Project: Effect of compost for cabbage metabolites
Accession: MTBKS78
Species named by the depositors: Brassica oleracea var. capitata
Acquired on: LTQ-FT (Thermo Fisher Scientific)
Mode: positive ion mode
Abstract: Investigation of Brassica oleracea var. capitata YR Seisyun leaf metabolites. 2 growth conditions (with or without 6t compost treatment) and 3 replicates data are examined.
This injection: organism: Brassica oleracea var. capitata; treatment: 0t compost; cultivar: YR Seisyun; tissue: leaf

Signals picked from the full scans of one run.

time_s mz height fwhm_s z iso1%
613 437.968 1.5e4 16 - -
613 599.057 1.5e4 13 - -
613 423.017 1.2e4 11 - -
613 105.030 1.1e4 6 - -
613 322.077 1.0e4 9 - -
615 786.141 1.4e4 11 - -
615 437.960 1.2e4 14 - -
615 195.087 1.2e4 27 - -
615 409.008 1.1e4 18 - -
615 438.969 9.2e3 14 - -
615 437.979 8.9e3 11 - -
618 906.929 1.7e4 22 - -
618 647.026 1.3e4 11 - -
618 382.029 1.1e4 28 - -
621 210.063 1.3e4 13 - -
621 329.006 1.2e4 14 - -
623 381.035 1.5e4 35 - -
623 382.029 1.3e4 37 - -
623 324.206 8.8e3 9 - -
625 249.206 2.0e4 42 - -
629 469.352 1.9e4 9 - -
632 381.035 1.6e4 15 - -
632 391.284 1.3e4 20 - -
634 224.185 1.1e4 25 - -
634 324.207 1.0e4 25 - -
634 309.997 9.9e3 47 - -
635 195.088 1.1e4 42 - -
635 541.279 1.0e4 16 - -
639 332.133 4.0e4 8 - -
639 811.401 1.2e4 26 - -
643 266.232 3.5e4 74 - -
643 469.353 2.5e4 18 - -
643 171.076 2.3e4 12 - -
643 259.091 1.7e4 13 - -
643 332.126 9.6e3 15 - -
648 259.087 1.1e4 11 - -
648 171.077 9.1e3 16 - -
649 818.412 1.4e4 19 - -
652 391.284 1.1e4 28 - -
652 188.019 1.1e4 37 - -
652 198.185 1.0e4 17 - -
654 551.351 1.9e4 40 - -
656 1495.750 1.1e4 36 - -
658 469.353 3.3e4 14 - -
658 381.035 1.5e4 9 - -
658 1146.752 1.3e4 83 - -
660 308.000 1.1e4 19 - -
662 294.264 9.2e3 53 - -
663 540.946 2.4e4 76 - -
663 470.356 1.7e4 69 - -
663 381.035 1.2e4 8 - -
668 308.080 1.3e4 10 - -
670 551.852 1.4e4 11 - -
670 391.284 1.0e4 36 - -
671 236.184 3.0e4 25 - -
671 810.956 9.0e3 15 - -
673 307.077 3.7e4 19 2 22
673 378.039 2.3e4 63 - -
673 613.135 1.6e4 14 - -
675 308.081 1.9e4 11 - -
675 613.148 1.2e4 14 - -
675 324.207 1.0e4 34 - -
675 610.295 8.9e3 21 - -
675 1121.728 8.3e3 13 - -
676 307.087 1.7e4 20 - -
676 403.096 1.4e4 18 - -
676 334.149 1.1e4 10 - -
678 195.087 1.2e4 25 - -
678 818.913 1.2e4 26 - -
678 615.155 9.5e3 16 - -
682 198.185 9.9e3 15 - -
686 249.206 1.8e4 5 - -
689 1147.755 1.1e4 55 - -
691 541.281 1.2e4 14 - -
691 188.019 1.1e4 63 - -
694 381.035 1.6e4 12 - -
696 540.611 3.4e4 36 - -
696 755.062 1.1e4 8 - -
696 1118.644 9.0e3 79 - -
698 811.400 2.1e4 65 - -
698 610.273 1.9e4 95 - -
699 380.300 2.0e4 18 - -
701 1233.791 2.2e4 18 - -
701 223.532 1.1e4 67 - -
701 380.038 9.4e3 21 - -
701 274.006 9.2e3 21 - -
703 263.140 2.5e4 15 - -
703 173.126 1.9e4 13 - -
703 224.185 1.5e4 41 - -
703 132.102 1.3e4 15 - -
707 236.184 2.9e4 32 - -
707 753.065 1.7e4 17 - -
707 1124.680 1.2e4 45 - -
707 382.029 1.0e4 57 - -
707 223.527 1.0e4 18 - -
707 377.032 9.6e3 121 - -
709 149.074 2.3e4 15 - -
709 249.206 1.4e4 18 - -
711 266.232 2.5e4 23 - -
711 149.073 8.8e3 19 - -
715 551.350 1.3e4 9 - -
715 1140.654 1.1e4 19 - -
716 236.183 2.9e4 26 - -
716 1123.677 2.0e4 20 - -
716 173.074 1.1e4 15 - -
718 810.436 1.8e4 33 2 109
718 610.210 1.7e4 17 - -
718 610.306 1.0e4 10 - -
722 319.149 3.0e4 11 - -
722 1101.619 1.7e4 26 - -
722 304.634 1.6e4 13 - -
724 1232.789 4.7e4 14 1 94
724 1495.744 3.9e4 12 - -
724 380.300 3.7e4 9 - -
724 132.101 2.9e4 9 - -
724 132.101 2.0e4 6 - -
726 818.412 1.4e4 40 - -
726 378.043 1.3e4 45 - -
727 263.146 2.5e4 14 - -
729 379.038 4.4e4 137 - -
729 381.035 2.2e4 20 - -
729 625.275 1.7e4 25 - -
729 319.142 1.4e4 7 - -
730 131.570 2.7e4 10 - -
730 188.019 1.9e4 17 - -
730 189.017 9.9e3 27 - -
732 182.081 4.8e4 9 - -
732 313.119 4.8e4 9 - -
732 173.074 3.3e4 7 - -
732 235.176 3.2e4 40 - -
732 313.115 3.1e4 12 - -
732 304.640 1.4e4 30 - -
735 297.039 2.1e4 10 - -
735 263.087 2.0e4 12 - -
735 1124.675 1.5e4 14 - -
735 188.055 1.3e4 11 - -
736 164.073 1.8e4 20 - -
738 664.228 4.3e4 10 - -
738 268.102 3.6e4 6 - -
738 811.403 3.1e4 8 - -
738 205.082 1.4e4 9 - -
739 235.183 9.6e3 13 - -
741 173.129 4.1e4 13 - -
741 236.184 2.9e4 21 - -
741 266.232 2.4e4 13 - -
743 391.284 1.1e4 8 - -
747 379.038 4.1e4 20 - -
747 223.527 1.0e4 27 - -
749 132.101 1.7e4 8 - -
749 755.062 1.1e4 17 - -
749 378.017 8.7e3 19 - -
751 1232.789 3.1e4 13 - -
751 1495.768 1.7e4 21 - -
751 811.903 1.3e4 19 - -
752 173.127 4.8e4 8 - -
752 380.300 3.1e4 11 - -
752 188.019 1.5e4 30 - -
754 1101.621 1.3e4 26 - -
756 284.097 4.2e4 15 - -
756 541.279 1.3e4 24 - -
757 612.207 3.7e4 26 - -
760 610.210 2.0e4 60 - -
762 664.229 4.2e4 8 - -
762 249.206 1.5e4 28 - -
766 188.019 1.3e4 39 - -
766 1104.705 8.6e3 63 - -
768 224.186 1.4e4 9 - -
768 382.028 1.4e4 14 - -
769 645.105 3.1e4 7 - -
773 206.102 3.4e4 9 - -
773 342.139 1.5e4 16 - -
775 381.035 1.6e4 18 - -
775 268.061 1.1e4 24 - -
776 342.133 1.2e4 7 - -
776 796.270 9.2e3 18 - -
776 1119.646 8.7e3 41 - -
778 173.128 1.0e4 14 - -
778 294.263 9.4e3 19 - -
780 781.261 3.9e4 7 - -
780 188.017 1.2e4 78 - -
780 641.269 9.3e3 66 - -
782 308.000 1.1e4 35 - -
784 540.612 4.6e4 134 3 77
784 266.232 3.7e4 44 - -
784 195.087 8.9e3 13 - -
787 551.852 1.8e4 45 - -
787 249.206 1.4e4 9 - -
787 274.006 1.1e4 30 - -
787 308.269 1.1e4 27 - -
789 538.126 1.5e4 11 - -
789 268.061 1.4e4 13 - -
789 810.436 1.3e4 78 - -
789 391.284 1.1e4 44 - -
789 224.185 1.1e4 9 - -
794 224.185 1.6e4 6 - -
794 249.206 1.5e4 29 - -
794 198.185 1.0e4 32 - -
796 812.417 9.4e3 59 - -
796 309.997 8.9e3 50 - -
798 268.061 1.1e4 69 - -
801 470.356 2.5e4 109 - -
801 541.281 1.3e4 31 - -
801 610.295 9.2e3 25 - -
803 325.139 2.0e4 16 - -
805 224.185 1.5e4 25 - -
805 382.029 1.3e4 29 - -
805 188.019 9.9e3 72 - -
805 493.116 9.3e3 34 - -
807 391.284 1.3e4 29 - -
809 188.016 1.3e4 45 - -
809 324.207 9.8e3 33 - -
811 269.088 1.8e4 8 - -
811 495.113 9.9e3 32 - -
813 471.149 1.7e4 9 - -
813 294.263 1.1e4 9 - -
815 360.132 1.5e4 11 - -
819 381.035 1.7e4 23 - -
823 360.132 3.5e4 7 - -
823 325.132 3.0e4 7 - -
823 198.185 1.1e4 10 - -
825 294.263 9.2e3 16 - -
827 189.018 8.7e3 29 - -
830 274.006 9.6e3 10 - -
832 328.160 2.4e4 9 - -
832 1147.755 1.8e4 85 - -
834 328.088 1.2e4 11 - -
835 236.184 4.1e4 86 - -
835 266.232 3.5e4 82 - -
837 1146.752 2.2e4 95 - -
839 188.016 1.3e4 52 - -
841 379.038 4.5e4 108 - -
844 489.159 1.6e4 18 - -
844 198.185 1.3e4 27 - -
846 224.185 1.3e4 35 - -
848 320.133 1.1e4 14 - -
850 310.077 2.2e4 8 - -
850 442.097 1.9e4 14 - -
850 381.035 1.8e4 20 - -
850 267.097 1.3e4 12 - -
850 641.270 1.3e4 35 - -
850 1119.648 1.2e4 48 - -
850 1495.763 1.1e4 27 - -
850 519.170 9.2e3 7 - -
852 328.088 4.6e4 7 - -
852 489.160 4.2e4 10 1 21
852 195.087 1.1e4 26 - -
852 812.419 9.4e3 28 - -
854 337.160 1.5e4 12 - -
854 309.997 8.7e3 37 - -
854 1121.731 8.6e3 35 - -
855 320.134 2.4e4 16 - -
858 365.191 1.0e4 12 - -
860 625.275 1.5e4 131 - -
860 482.086 1.1e4 17 - -
860 294.263 9.9e3 40 - -
862 541.281 1.1e4 23 - -
862 163.089 9.5e3 7 - -
864 236.184 4.1e4 42 - -
864 385.105 1.6e4 11 - -
866 324.207 1.1e4 46 - -
867 337.160 3.0e4 16 - -
867 382.029 1.7e4 75 - -
867 380.037 1.0e4 76 - -
869 433.127 8.8e3 16 - -
872 380.235 1.5e4 11 - -
874 379.038 4.6e4 11 - -
874 163.090 3.9e4 13 - -
874 385.106 3.5e4 14 - -
874 189.017 8.8e3 24 - -
875 191.121 2.5e4 18 - -
875 146.063 1.5e4 11 - -
875 117.590 1.1e4 17 - -
877 163.090 3.4e4 11 - -
877 166.084 3.0e4 8 - -
877 188.019 1.5e4 54 - -
877 195.087 9.7e3 50 - -
879 471.102 3.8e4 6 - -
879 311.136 3.7e4 8 - -
879 1495.762 1.7e4 22 - -
879 207.115 1.6e4 6 - -
879 208.113 1.4e4 8 - -
879 223.528 1.1e4 20 - -
880 1266.770 4.0e4 8 1 73
880 724.226 3.3e4 10 - -
880 223.531 1.0e4 23 - -
882 473.098 1.9e4 7 - -
882 1139.649 1.9e4 11 1 67
882 1102.738 8.4e3 19 - -
883 339.556 3.8e4 11 - -
883 381.035 2.0e4 15 - -
883 610.294 1.3e4 59 - -
886 339.052 4.0e4 9 - -
886 339.048 3.1e4 9 - -
886 677.074 1.2e4 9 - -
888 266.232 3.1e4 10 - -
888 249.206 1.9e4 37 - -
889 224.185 1.7e4 19 - -
891 499.116 2.3e4 11 - -
891 385.102 2.0e4 9 - -
891 482.075 2.0e4 13 - -
891 1073.337 1.0e4 13 - -
891 319.138 9.1e3 11 - -
893 429.132 2.6e4 15 - -
893 304.646 9.8e3 19 - -
897 236.184 4.1e4 19 - -
897 541.281 1.6e4 13 - -
899 319.140 1.6e4 9 - -
899 198.185 1.1e4 44 - -
902 536.197 4.4e4 10 - -
904 391.284 1.4e4 21 - -
907 220.115 1.5e4 10 - -
907 188.019 1.4e4 43 - -
907 220.117 1.4e4 15 - -
907 346.095 1.2e4 11 - -
909 470.356 2.1e4 64 - -
909 356.073 1.2e4 8 - -
910 746.234 1.9e4 12 - -
910 189.017 1.1e4 37 - -
912 318.154 2.0e4 5 - -
912 818.396 9.7e3 16 - -
912 304.645 8.4e3 42 - -
914 354.075 3.6e4 10 - -
914 354.070 3.1e4 10 - -
914 381.035 2.2e4 29 - -
914 188.016 1.6e4 93 - -
914 654.199 1.5e4 7 - -
915 236.184 4.5e4 24 - -
915 318.154 3.9e4 11 - -
915 1124.679 3.2e4 49 - -
915 551.852 1.8e4 45 - -
915 382.029 1.5e4 18 - -
915 641.269 1.1e4 35 - -
917 224.185 1.3e4 42 - -
918 506.186 2.1e4 8 - -
921 485.358 2.1e4 10 - -
921 521.334 1.9e4 8 - -
921 304.634 1.4e4 102 - -
921 294.264 1.1e4 90 - -
921 143.118 9.4e3 32 - -
923 503.186 2.2e4 10 - -
925 540.946 3.3e4 94 - -
925 405.196 1.2e4 132 - -
925 610.210 1.2e4 65 - -
929 302.194 1.4e4 7 - -
929 566.207 1.4e4 9 - -
929 1121.730 9.6e3 67 - -
930 236.184 4.5e4 20 - -
930 469.353 4.4e4 53 - -
932 195.087 1.1e4 31 - -
935 224.185 1.4e4 20 - -
937 381.035 2.1e4 24 - -
937 474.255 2.0e4 5 - -
937 229.154 1.1e4 7 - -
939 158.081 1.1e4 12 - -
941 1146.752 2.8e4 41 1 59
941 223.530 1.0e4 21 - -
941 117.589 9.1e3 20 - -
942 229.154 8.7e3 10 - -
944 469.353 4.1e4 57 - -
944 485.119 3.4e4 10 - -
946 810.875 3.7e4 407 - -
949 247.129 2.4e4 6 - -
949 551.852 2.0e4 27 - -
949 612.207 1.8e4 72 - -
949 249.206 1.6e4 29 - -
949 810.937 1.2e4 53 - -
951 811.902 1.1e4 55 - -
951 612.289 9.3e3 85 - -
951 199.029 8.9e3 24 - -
953 1495.755 1.3e4 86 - -
953 304.634 1.3e4 36 - -
953 1119.652 1.0e4 53 - -
954 284.206 2.0e4 5 - -
954 610.294 1.1e4 20 - -
956 266.232 4.1e4 54 - -
956 382.029 1.6e4 32 - -
956 256.171 1.1e4 8 - -
958 811.918 3.5e4 195 - -
958 381.035 2.3e4 13 - -
960 834.405 1.3e4 53 - -
962 810.899 4.0e4 187 - -
964 381.035 2.3e4 33 1 16
964 810.436 1.4e4 108 - -
966 812.420 1.2e4 37 - -
966 189.017 8.6e3 52 - -
968 195.087 1.0e4 32 - -
970 1139.650 1.5e4 96 - -
970 304.636 1.0e4 59 - -
970 198.185 9.9e3 12 - -
971 532.159 2.5e4 10 - -
971 470.356 2.1e4 45 - -
971 610.273 1.8e4 105 1 32
971 249.206 1.6e4 16 - -
971 380.036 1.6e4 30 - -
976 342.176 4.4e4 6 - -
976 382.029 1.8e4 21 - -
976 541.280 1.3e4 27 - -
978 355.041 3.9e4 5 - -
978 324.207 1.3e4 16 - -
978 308.000 1.2e4 90 - -
